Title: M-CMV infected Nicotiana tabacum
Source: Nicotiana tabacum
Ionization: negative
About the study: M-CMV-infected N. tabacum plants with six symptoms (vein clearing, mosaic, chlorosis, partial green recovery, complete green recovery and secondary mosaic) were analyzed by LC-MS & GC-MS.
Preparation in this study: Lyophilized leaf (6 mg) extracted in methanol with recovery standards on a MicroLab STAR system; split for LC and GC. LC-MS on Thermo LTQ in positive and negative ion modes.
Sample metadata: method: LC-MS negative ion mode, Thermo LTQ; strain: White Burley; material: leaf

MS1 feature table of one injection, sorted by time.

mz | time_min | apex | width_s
479.2 | 4.52 | 8.7e2 | 7
618.5 | 4.52 | 8.0e2 | 11
228.3 | 4.53 | 2.9e3 | 2
252.2 | 4.53 | 8.1e2 | 26
431.1 | 4.53 | 7.7e2 | 11
473.1 | 4.54 | 2.8e3 | 2
333.2 | 4.54 | 2.3e3 | 2
285.3 | 4.54 | 2.1e3 | 3
568.4 | 4.54 | 1.3e3 | 5
302.3 | 4.54 | 1.1e3 | 1
475.1 | 4.54 | 9.3e2 | 9
426.9 | 4.54 | 7.8e2 | 2
608.1 | 4.54 | 7.7e2 | 6
301.2 | 4.55 | 2.5e3 | 2
373.1 | 4.55 | 1.3e3 | 9
387.0 | 4.55 | 1.2e3 | 6
328.4 | 4.55 | 1.1e3 | 6
475.5 | 4.55 | 9.2e2 | 10
513.2 | 4.55 | 9.1e2 | 4
414.7 | 4.55 | 8.4e2 | 4
365.4 | 4.55 | 8.2e2 | 6
224.1 | 4.55 | 7.9e2 | 7
347.3 | 4.55 | 7.8e2 | 11
448.4 | 4.55 | 7.7e2 | 8
309.3 | 4.56 | 5.3e3 | 4
307.3 | 4.56 | 3.5e3 | 2
343.1 | 4.56 | 2.4e3 | 4
310.5 | 4.56 | 2.4e3 | 3
771.3 | 4.56 | 1.5e3 | 2
266.8 | 4.56 | 1.1e3 | 5
738.7 | 4.56 | 7.3e2 | 10
734.9 | 4.56 | 9.1e2 | 4
589.2 | 4.56 | 8.1e2 | 4
554.1 | 4.56 | 7.4e2 | 4
564.3 | 4.56 | 7.1e2 | 7
323.2 | 4.57 | 3.6e3 | 2
523.1 | 4.57 | 3.3e3 | 1
349.3 | 4.57 | 2.9e3 | 3
242.4 | 4.57 | 2.4e3 | 4
525.1 | 4.57 | 1.3e3 | 6
350.4 | 4.57 | 1.3e3 | 4
499.3 | 4.57 | 8.5e2 | 3
399.1 | 4.57 | 8.4e2 | 8
480.7 | 4.57 | 7.9e2 | 7
714.7 | 4.57 | 7.4e2 | 3
568.9 | 4.58 | 2.6e3 | 3
601.7 | 4.58 | 7.3e2 | 3
702.7 | 4.58 | 7.0e2 | 2
715.2 | 4.59 | 1.7e3 | 3
305.1 | 4.59 | 1.6e3 | 3
440.5 | 4.59 | 1.5e3 | 4
433.1 | 4.59 | 1.3e3 | 3
522.7 | 4.59 | 1.2e3 | 5
559.6 | 4.59 | 1.1e3 | 3
451.3 | 4.59 | 8.7e2 | 8
358.1 | 4.59 | 8.0e2 | 6
420.2 | 4.59 | 7.8e2 | 7
106.2 | 4.60 | 2.9e3 | 10
370.9 | 4.60 | 1.6e3 | 4
543.7 | 4.60 | 9.2e2 | 4
372.1 | 4.60 | 7.9e2 | 5
341.3 | 4.60 | 5.7e3 | 2
385.3 | 4.60 | 1.9e3 | 2
453.3 | 4.60 | 1.2e3 | 3
485.0 | 4.60 | 1.2e3 | 4
418.1 | 4.60 | 1.1e3 | 9
639.0 | 4.60 | 8.0e2 | 9
462.4 | 4.60 | 8.0e2 | 4
520.4 | 4.60 | 7.8e2 | 5
502.8 | 4.60 | 7.8e2 | 10
531.3 | 4.60 | 7.7e2 | 5
377.1 | 4.60 | 7.5e2 | 11
404.4 | 4.60 | 7.2e2 | 3
307.2 | 4.61 | 2.5e3 | 2
539.4 | 4.61 | 1.1e3 | 3
334.1 | 4.61 | 8.3e2 | 5
528.4 | 4.61 | 8.3e2 | 5
423.3 | 4.61 | 7.4e2 | 8
563.3 | 4.62 | 1.8e3 | 8
401.0 | 4.62 | 1.2e3 | 14
335.3 | 4.62 | 9.5e2 | 8
449.3 | 4.62 | 8.0e2 | 14
463.4 | 4.62 | 7.9e2 | 8
493.1 | 4.62 | 7.5e2 | 6
579.4 | 4.63 | 4.3e3 | 3
558.8 | 4.63 | 9.7e2 | 6
421.2 | 4.63 | 9.3e2 | 8
365.1 | 4.63 | 8.9e2 | 6
259.1 | 4.63 | 8.5e2 | 10
916.9 | 4.63 | 7.9e2 | 3
517.0 | 4.63 | 7.7e2 | 6
583.0 | 4.64 | 4.4e3 | 3
962.3 | 4.64 | 2.1e3 | 3
601.4 | 4.64 | 1.1e3 | 5
428.4 | 4.64 | 8.8e2 | 1
499.0 | 4.64 | 8.8e2 | 5
582.3 | 4.64 | 7.5e2 | 3
197.0 | 4.64 | 6.5e3 | 2
289.1 | 4.64 | 2.4e3 | 2
578.4 | 4.64 | 1.1e3 | 4
361.1 | 4.64 | 1.0e3 | 3
367.1 | 4.64 | 9.1e2 | 5
517.6 | 4.64 | 8.0e2 | 3
275.0 | 4.64 | 7.6e2 | 10
407.1 | 4.64 | 7.2e2 | 3
323.3 | 4.65 | 3.5e3 | 2
144.2 | 4.65 | 3.2e3 | 21
355.2 | 4.65 | 1.9e3 | 2
385.0 | 4.65 | 1.5e3 | 3
567.0 | 4.65 | 1.0e3 | 6
560.3 | 4.65 | 8.9e2 | 4
106.3 | 4.66 | 3.3e3 | 4
254.5 | 4.66 | 2.5e3 | 14
356.7 | 4.66 | 2.5e3 | 14
537.2 | 4.66 | 1.2e3 | 3
359.2 | 4.66 | 9.9e2 | 10
434.9 | 4.66 | 8.8e2 | 7
551.1 | 4.66 | 7.5e2 | 4
719.6 | 4.66 | 7.0e2 | 3
438.2 | 4.66 | 7.0e2 | 6
705.1 | 4.67 | 1.3e3 | 5
247.1 | 4.67 | 1.2e3 | 6
491.3 | 4.67 | 8.1e2 | 8
408.4 | 4.67 | 7.9e2 | 3
573.5 | 4.67 | 7.9e2 | 5
228.9 | 4.68 | 6.0e3 | 44
663.5 | 4.68 | 1.0e3 | 3
392.8 | 4.68 | 9.5e2 | 3
641.3 | 4.68 | 9.3e2 | 4
817.3 | 4.68 | 8.9e2 | 1
174.2 | 4.69 | 5.2e3 | 2
555.4 | 4.69 | 3.5e3 | 2
351.2 | 4.69 | 2.1e3 | 5
747.4 | 4.69 | 2.0e3 | 2
372.7 | 4.69 | 1.8e3 | 4
371.1 | 4.69 | 1.3e3 | 6
357.4 | 4.69 | 1.1e3 | 20
564.4 | 4.69 | 1.1e3 | 3
554.5 | 4.69 | 1.0e3 | 10
448.4 | 4.69 | 8.2e2 | 1
585.0 | 4.69 | 7.9e2 | 11
620.7 | 4.69 | 7.1e2 | 10
665.5 | 4.69 | 2.6e3 | 2
700.1 | 4.69 | 1.4e3 | 2
597.5 | 4.69 | 1.2e3 | 7
547.2 | 4.69 | 9.8e2 | 8
805.2 | 4.69 | 9.7e2 | 5
217.2 | 4.70 | 3.6e3 | 2
453.4 | 4.70 | 2.4e3 | 2
272.9 | 4.70 | 1.8e3 | 5
240.1 | 4.70 | 9.8e2 | 13
540.3 | 4.70 | 8.7e2 | 12
344.3 | 4.70 | 8.0e2 | 8
286.4 | 4.70 | 7.7e2 | 10
316.3 | 4.70 | 7.6e2 | 4
403.0 | 4.70 | 7.1e2 | 9
239.0 | 4.71 | 2.9e3 | 3
271.0 | 4.71 | 2.5e3 | 2
565.4 | 4.71 | 1.0e3 | 8
459.3 | 4.71 | 8.9e2 | 6
458.5 | 4.71 | 7.5e2 | 4
337.3 | 4.72 | 1.5e3 | 3
619.4 | 4.72 | 1.1e3 | 2
389.1 | 4.72 | 1.1e3 | 12
340.5 | 4.72 | 1.0e3 | 5
292.2 | 4.72 | 8.9e2 | 11
683.6 | 4.72 | 8.2e2 | 3
508.1 | 4.72 | 8.1e2 | 2
483.1 | 4.73 | 1.9e3 | 3
599.2 | 4.73 | 1.4e3 | 1
431.4 | 4.73 | 9.2e2 | 4
701.5 | 4.73 | 8.3e2 | 10
500.4 | 4.73 | 7.3e2 | 6
262.3 | 4.73 | 1.2e3 | 5
629.3 | 4.73 | 1.0e3 | 4
559.3 | 4.73 | 1.0e3 | 4
439.4 | 4.73 | 8.3e2 | 3
671.3 | 4.73 | 7.9e2 | 3
341.3 | 4.74 | 4.0e3 | 3
333.3 | 4.74 | 3.3e3 | 3
737.1 | 4.74 | 2.4e3 | 2
465.3 | 4.74 | 8.2e2 | 6
926.3 | 4.74 | 7.1e2 | 3
796.4 | 4.74 | 7.1e2 | 3
328.2 | 4.75 | 3.0e3 | 5
567.4 | 4.75 | 1.8e3 | 4
282.4 | 4.75 | 1.3e3 | 11
478.6 | 4.75 | 9.0e2 | 2
667.5 | 4.75 | 8.4e2 | 8
350.3 | 4.75 | 8.2e2 | 4
638.5 | 4.75 | 7.2e2 | 8
270.3 | 4.76 | 3.9e3 | 2
480.3 | 4.76 | 1.1e3 | 3
479.3 | 4.76 | 1.1e3 | 5
625.1 | 4.76 | 9.5e2 | 6
266.6 | 4.76 | 9.2e2 | 3
446.3 | 4.76 | 8.1e2 | 3
607.3 | 4.76 | 8.0e2 | 8
484.6 | 4.76 | 7.8e2 | 8
518.6 | 4.76 | 7.2e2 | 13
329.2 | 4.77 | 4.5e3 | 3
586.2 | 4.77 | 2.4e3 | 2
399.0 | 4.77 | 2.0e3 | 1
602.8 | 4.77 | 1.5e3 | 3
437.1 | 4.77 | 1.1e3 | 10
261.3 | 4.77 | 1.1e3 | 4
332.4 | 4.77 | 1.0e3 | 6
475.2 | 4.77 | 9.6e2 | 4
647.5 | 4.77 | 9.1e2 | 2
430.3 | 4.77 | 8.7e2 | 6
603.4 | 4.77 | 8.4e2 | 4
493.1 | 4.77 | 8.1e2 | 2
820.6 | 4.77 | 7.7e2 | 6
702.5 | 4.77 | 7.6e2 | 4
659.8 | 4.77 | 7.2e2 | 4
395.3 | 4.77 | 6.8e3 | 2
569.0 | 4.77 | 5.9e3 | 2
591.1 | 4.77 | 2.0e3 | 4
525.0 | 4.77 | 1.5e3 | 4
504.8 | 4.77 | 1.4e3 | 5
634.9 | 4.77 | 1.1e3 | 3
376.3 | 4.77 | 1.0e3 | 6
643.5 | 4.77 | 9.9e2 | 2
421.2 | 4.77 | 9.6e2 | 6
689.6 | 4.77 | 9.5e2 | 5
712.9 | 4.77 | 7.3e2 | 13
467.2 | 4.77 | 7.0e2 | 6
305.1 | 4.78 | 7.2e3 | 2
254.5 | 4.78 | 2.5e3 | 8
343.3 | 4.78 | 2.3e3 | 2
559.7 | 4.78 | 7.7e2 | 4
746.1 | 4.78 | 7.4e2 | 7
327.3 | 4.79 | 5.2e3 | 3
415.2 | 4.79 | 1.5e3 | 3
289.2 | 4.79 | 1.3e3 | 1
604.6 | 4.79 | 1.1e3 | 5
835.2 | 4.79 | 8.6e2 | 6
697.2 | 4.79 | 7.9e2 | 11
698.4 | 4.79 | 7.7e2 | 6
823.2 | 4.79 | 7.7e2 | 4
709.5 | 4.80 | 2.3e3 | 2
374.5 | 4.80 | 1.6e3 | 5
770.4 | 4.80 | 8.8e2 | 6
423.3 | 4.81 | 2.4e3 | 3
548.8 | 4.81 | 1.9e3 | 2
482.7 | 4.81 | 1.8e3 | 1
526.5 | 4.81 | 1.6e3 | 2
561.3 | 4.81 | 1.6e3 | 2
350.7 | 4.81 | 1.1e3 | 4
425.4 | 4.81 | 7.5e2 | 3
632.5 | 4.81 | 7.3e2 | 7
407.1 | 4.81 | 7.1e2 | 9
228.2 | 4.81 | 2.0e3 | 5
265.0 | 4.81 | 1.4e3 | 15
587.3 | 4.81 | 8.6e2 | 7
356.3 | 4.82 | 1.7e3 | 13
272.4 | 4.82 | 1.5e3 | 3
453.8 | 4.82 | 9.4e2 | 3
224.3 | 4.82 | 9.3e2 | 3
508.3 | 4.83 | 2.8e3 | 2
609.3 | 4.83 | 1.0e3 | 6
517.3 | 4.83 | 9.0e2 | 13
552.8 | 4.83 | 8.7e2 | 3
489.4 | 4.83 | 7.6e2 | 8
690.2 | 4.83 | 7.2e2 | 7
619.3 | 4.83 | 7.1e2 | 2
575.4 | 4.84 | 2.7e3 | 3
371.3 | 4.84 | 1.9e3 | 8
469.5 | 4.84 | 1.6e3 | 2
401.1 | 4.84 | 1.4e3 | 6
510.2 | 4.84 | 1.2e3 | 3
618.7 | 4.84 | 8.2e2 | 6
560.6 | 4.84 | 7.9e2 | 11
569.0 | 4.85 | 2.1e3 | 1
384.5 | 4.85 | 1.4e3 | 8
373.1 | 4.85 | 1.3e3 | 17
940.2 | 4.85 | 9.6e2 | 4
388.3 | 4.85 | 8.4e2 | 12
428.6 | 4.85 | 7.5e2 | 5
523.3 | 4.85 | 1.8e3 | 3
499.5 | 4.85 | 1.5e3 | 4
402.4 | 4.85 | 1.0e3 | 4
96.1 | 4.85 | 9.9e2 | 4
565.3 | 4.85 | 8.9e2 | 5
628.2 | 4.85 | 8.2e2 | 6
562.5 | 4.85 | 7.9e2 | 10
681.4 | 4.85 | 7.5e2 | 6
645.3 | 4.86 | 2.4e3 | 2
299.3 | 4.86 | 1.6e3 | 7
707.0 | 4.86 | 1.5e3 | 4
409.3 | 4.86 | 1.2e3 | 4
847.4 | 4.86 | 1.2e3 | 3
524.5 | 4.86 | 1.1e3 | 12
473.4 | 4.86 | 9.1e2 | 10
667.1 | 4.86 | 7.5e2 | 6
615.9 | 4.86 | 7.3e2 | 3
441.5 | 4.86 | 7.2e2 | 3
352.3 | 4.87 | 9.2e2 | 8
417.6 | 4.87 | 8.4e2 | 3
672.9 | 4.87 | 7.9e2 | 4
688.8 | 4.87 | 7.7e2 | 6
585.4 | 4.87 | 7.5e2 | 9
521.4 | 4.88 | 4.2e3 | 3
413.2 | 4.88 | 1.7e3 | 7
836.1 | 4.88 | 8.6e2 | 6
677.2 | 4.88 | 7.1e2 | 4
287.3 | 4.89 | 6.5e3 | 2
588.8 | 4.89 | 4.4e3 | 1
619.5 | 4.89 | 3.4e3 | 2
566.9 | 4.89 | 8.6e2 | 12
142.2 | 4.89 | 7.9e2 | 3
296.3 | 4.89 | 7.6e2 | 8
792.5 | 4.89 | 7.1e2 | 4
322.2 | 4.89 | 8.0e2 | 8
423.4 | 4.90 | 4.8e3 | 2
424.9 | 4.90 | 4.4e3 | 4
169.1 | 4.90 | 3.6e3 | 4
376.3 | 4.90 | 2.0e3 | 2
386.8 | 4.90 | 7.9e2 | 3
325.3 | 4.91 | 4.6e3 | 2
380.0 | 4.91 | 3.3e3 | 2
381.2 | 4.91 | 2.9e3 | 2
382.2 | 4.91 | 2.2e3 | 3
699.5 | 4.91 | 1.5e3 | 5
350.6 | 4.91 | 1.3e3 | 6
697.3 | 4.91 | 8.7e2 | 3
646.7 | 4.91 | 7.9e2 | 9
455.3 | 4.91 | 7.2e2 | 2
464.2 | 4.91 | 7.1e2 | 4
315.2 | 4.92 | 4.9e3 | 3
339.3 | 4.92 | 3.6e3 | 2
335.1 | 4.92 | 2.4e3 | 14
667.5 | 4.92 | 2.4e3 | 5
440.6 | 4.92 | 1.6e3 | 9
334.2 | 4.92 | 1.2e3 | 3
443.1 | 4.92 | 9.4e2 | 4
690.4 | 4.92 | 7.2e2 | 3
201.2 | 4.93 | 4.3e3 | 2
877.1 | 4.93 | 1.8e3 | 4
629.5 | 4.93 | 1.0e3 | 4
403.2 | 4.93 | 8.7e2 | 5
712.0 | 4.93 | 8.7e2 | 6
541.4 | 4.93 | 8.4e2 | 16
792.8 | 4.93 | 8.0e2 | 4
759.4 | 4.93 | 5.3e3 | 2
649.5 | 4.93 | 1.5e3 | 6
608.7 | 4.93 | 1.4e3 | 3
268.3 | 4.93 | 9.9e2 | 6
364.5 | 4.93 | 9.1e2 | 4
481.4 | 4.93 | 7.7e2 | 8
582.3 | 4.93 | 7.3e2 | 13
435.3 | 4.94 | 4.8e3 | 2
801.3 | 4.94 | 4.2e3 | 2
321.2 | 4.94 | 2.3e3 | 2
525.4 | 4.94 | 2.0e3 | 5
429.1 | 4.94 | 1.1e3 | 6
729.3 | 4.94 | 9.3e2 | 10
307.2 | 4.95 | 5.4e3 | 2
715.4 | 4.95 | 2.0e3 | 4
344.5 | 4.95 | 1.6e3 | 5
373.4 | 4.95 | 1.2e3 | 6
714.7 | 4.95 | 1.1e3 | 7
633.1 | 4.95 | 9.4e2 | 4
539.2 | 4.95 | 9.0e2 | 11
421.3 | 4.95 | 8.7e2 | 3
859.3 | 4.95 | 8.7e2 | 4
813.6 | 4.95 | 8.4e2 | 2
669.6 | 4.95 | 8.2e2 | 4
449.3 | 4.95 | 7.6e2 | 5
372.0 | 4.95 | 7.2e2 | 2
263.3 | 4.96 | 5.9e3 | 2
243.0 | 4.96 | 3.0e3 | 26
411.3 | 4.96 | 2.5e3 | 3
716.2 | 4.96 | 1.5e3 | 3
392.6 | 4.96 | 1.1e3 | 4
445.5 | 4.96 | 7.5e2 | 3
408.2 | 4.96 | 7.5e2 | 8
211.2 | 4.97 | 5.6e3 | 2
437.3 | 4.97 | 5.3e3 | 2
287.4 | 4.97 | 3.3e3 | 3
253.1 | 4.97 | 1.7e3 | 6
461.3 | 4.97 | 1.6e3 | 2
418.7 | 4.97 | 1.5e3 | 4
639.4 | 4.97 | 1.0e3 | 8
322.5 | 4.97 | 9.1e2 | 4
358.4 | 4.97 | 7.5e2 | 6
569.4 | 4.97 | 4.9e3 | 1
372.9 | 4.97 | 1.5e3 | 4
689.5 | 4.97 | 7.4e2 | 10
88.1 | 4.98 | 2.9e3 | 36
370.6 | 4.98 | 2.0e3 | 5
477.4 | 4.98 | 1.4e3 | 4
352.2 | 4.98 | 1.0e3 | 6
320.3 | 4.98 | 9.9e2 | 3
582.6 | 4.98 | 8.3e2 | 7
374.1 | 4.98 | 8.2e2 | 3
963.0 | 4.99 | 2.4e3 | 2
836.5 | 4.99 | 2.3e3 | 1
573.3 | 4.99 | 1.3e3 | 4
713.2 | 4.99 | 1.1e3 | 14
